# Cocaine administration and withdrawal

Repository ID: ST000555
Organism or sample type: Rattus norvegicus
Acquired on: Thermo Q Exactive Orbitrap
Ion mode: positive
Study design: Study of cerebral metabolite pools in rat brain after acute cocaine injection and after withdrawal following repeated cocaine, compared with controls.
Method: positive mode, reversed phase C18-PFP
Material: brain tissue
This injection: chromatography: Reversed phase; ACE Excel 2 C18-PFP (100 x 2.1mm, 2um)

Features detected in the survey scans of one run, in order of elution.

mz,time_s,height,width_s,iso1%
855.7,163,7.5e4,1,-
723.9,163,5.6e4,3,-
896.0,163,5.4e4,3,36
230.3,163,4.8e4,3,-
461.0,163,4.4e4,4,37
948.4,163,4.0e4,3,-
666.2,163,3.4e4,4,54
385.9,163,3.4e4,4,-
866.7,163,2.8e4,4,-
380.1,163,2.7e4,4,-
154.2,164,1.1e5,2,-
231.0,164,1.0e5,2,-
231.7,164,6.6e4,2,-
368.8,164,6.3e4,2,-
343.8,164,4.3e4,2,-
471.1,164,3.2e4,3,-
331.0,164,3.0e4,3,-
520.1,164,2.9e4,2,-
347.8,164,1.2e5,2,38
350.9,164,1.0e5,2,-
259.8,164,8.8e4,2,-
349.9,164,7.6e4,2,-
724.5,164,6.9e4,3,-
836.7,164,5.8e4,4,-
994.3,164,5.5e4,2,-
722.7,164,5.0e4,2,-
156.2,164,4.9e4,2,-
351.9,164,4.8e4,2,-
369.9,164,3.9e4,3,-
577.3,164,3.8e4,5,-
483.8,164,3.4e4,1,-
331.9,164,3.4e4,2,-
646.0,164,2.9e4,2,-
929.0,164,2.8e4,4,-
856.4,164,2.8e4,5,-
939.5,165,1.2e5,2,-
704.9,165,8.1e4,2,-
348.1,165,7.4e4,4,-
768.3,165,6.3e4,2,-
352.9,165,5.5e4,2,-
693.1,165,3.8e4,2,-
859.4,165,3.8e4,4,-
899.5,165,3.8e4,2,-
903.3,165,3.5e4,3,-
288.2,165,2.7e4,6,-
759.9,165,2.7e4,5,-
353.8,165,2.7e4,1,-
865.7,165,8.5e4,2,-
837.3,165,6.1e4,3,-
658.3,165,3.6e4,3,-
957.7,165,3.5e4,2,-
719.9,165,3.3e4,5,-
936.8,165,3.2e4,2,-
696.7,165,2.9e4,4,-
669.9,165,1.2e5,4,-
438.0,165,7.8e4,2,-
554.6,165,6.5e4,2,49
672.6,165,6.3e4,2,-
660.3,165,5.3e4,4,-
457.3,165,4.6e4,2,-
700.0,165,3.8e4,5,-
558.0,165,3.7e4,5,-
569.5,165,2.9e4,2,-
709.8,165,2.8e4,4,-
815.1,166,9.8e4,2,-
618.4,166,9.3e4,3,-
195.1,166,7.2e4,9,-
671.5,166,4.8e4,3,-
495.8,166,8.7e4,3,-
561.7,166,6.5e4,1,38
595.1,166,5.4e4,4,-
543.9,166,4.4e4,3,-
227.2,166,4.2e4,11,-
339.3,166,4.2e4,2,-
815.8,166,4.0e4,3,-
591.0,166,3.8e4,4,-
842.0,166,3.7e4,2,-
340.3,166,3.1e4,2,-
574.9,166,3.1e4,2,-
537.0,166,3.0e4,6,-
662.3,166,2.7e4,4,-
706.8,166,2.7e4,2,-
743.8,166,9.3e4,3,31
564.2,166,4.6e4,4,-
604.4,166,3.0e4,6,-
580.5,166,2.8e4,1,-
238.1,167,1.0e5,2,-
825.2,167,8.7e4,3,-
332.1,167,4.5e4,7,-
240.2,167,4.2e4,2,-
239.2,167,3.1e4,3,-
567.7,167,3.0e4,3,-
518.4,167,2.8e4,3,-
824.5,167,1.1e5,2,-
563.8,167,6.1e4,5,39
898.0,167,4.8e4,3,-
683.2,167,3.9e4,4,-
148.2,167,3.8e4,12,-
334.2,167,3.5e4,2,-
591.6,168,5.0e4,7,-
800.4,168,4.2e4,4,-
323.2,168,4.0e4,2,-
927.8,168,3.8e4,4,-
756.3,168,3.6e4,2,-
745.5,168,3.5e4,4,-
713.8,168,2.9e4,1,-
969.7,168,9.4e4,2,-
493.6,168,9.1e4,3,27
928.2,168,7.1e4,3,24
619.2,168,6.5e4,3,-
643.1,168,5.7e4,3,-
561.3,168,4.5e4,3,-
630.0,168,4.1e4,4,49
775.0,168,3.6e4,1,-
796.7,168,3.1e4,2,-
178.1,169,1.0e5,2,-
161.1,169,8.6e4,3,-
752.9,169,6.2e4,4,-
563.5,169,5.8e4,4,-
162.1,169,4.7e4,7,-
873.6,169,4.4e4,2,-
536.1,169,4.2e4,6,-
620.7,169,4.1e4,2,-
664.7,169,4.0e4,5,-
522.1,169,3.8e4,3,-
653.3,169,3.1e4,4,-
697.3,169,3.0e4,7,-
553.2,169,2.9e4,7,45
149.1,169,1.2e5,9,-
492.1,169,1.2e5,3,-
803.7,169,8.2e4,3,33
165.3,169,6.1e4,8,-
860.9,169,5.7e4,4,-
393.3,169,4.6e4,2,-
872.8,169,4.4e4,3,-
896.7,169,4.1e4,4,-
762.1,169,3.7e4,4,-
836.7,169,3.6e4,1,-
897.2,169,3.5e4,3,-
882.4,169,3.4e4,3,-
750.8,169,3.2e4,5,-
693.6,169,3.2e4,2,-
179.1,169,2.9e4,7,-
767.9,169,2.9e4,3,-
574.6,169,1.1e5,3,-
545.8,169,9.0e4,2,-
673.7,169,5.5e4,4,-
430.4,169,4.5e4,2,31
371.3,169,4.3e4,2,-
341.3,169,3.4e4,2,-
727.1,169,3.3e4,3,-
649.1,169,3.1e4,3,-
978.9,169,3.0e4,3,-
610.8,169,2.8e4,4,-
698.3,170,1.2e5,2,69
524.2,170,5.2e4,2,-
340.3,170,5.2e4,2,-
950.3,170,4.6e4,3,41
762.9,170,3.1e4,3,-
301.1,170,2.8e4,2,-
661.4,170,2.7e4,7,-
970.9,170,9.4e4,4,23
868.1,170,7.7e4,5,41
561.6,170,7.4e4,2,34
610.1,170,6.2e4,2,-
550.8,170,5.9e4,3,-
666.6,170,5.1e4,2,-
454.4,170,3.6e4,3,-
738.9,170,3.6e4,2,-
792.1,170,3.1e4,3,-
793.1,170,2.9e4,2,-
679.6,171,1.3e5,3,36
852.8,171,8.1e4,3,-
625.0,171,4.9e4,8,-
532.7,171,4.6e4,2,-
315.3,171,3.8e4,3,-
746.5,171,3.2e4,3,-
495.1,171,3.2e4,3,-
891.9,171,3.2e4,3,-
797.2,171,1.0e5,2,27
637.9,171,9.2e4,2,23
682.3,171,6.8e4,2,-
194.1,171,4.9e4,6,-
867.8,171,4.7e4,4,-
654.3,171,4.6e4,3,-
853.2,171,4.4e4,2,-
632.8,171,4.0e4,4,-
635.8,171,3.8e4,6,-
677.6,171,3.7e4,2,46
738.3,171,3.4e4,7,-
211.0,171,3.1e4,4,-
547.3,171,2.9e4,2,-
594.3,171,1.1e5,3,-
717.5,171,1.1e5,2,-
846.1,171,1.1e5,3,64
595.1,171,9.3e4,4,-
508.6,171,5.6e4,4,-
333.2,171,5.3e4,2,-
339.2,171,4.8e4,5,-
633.2,171,4.1e4,4,-
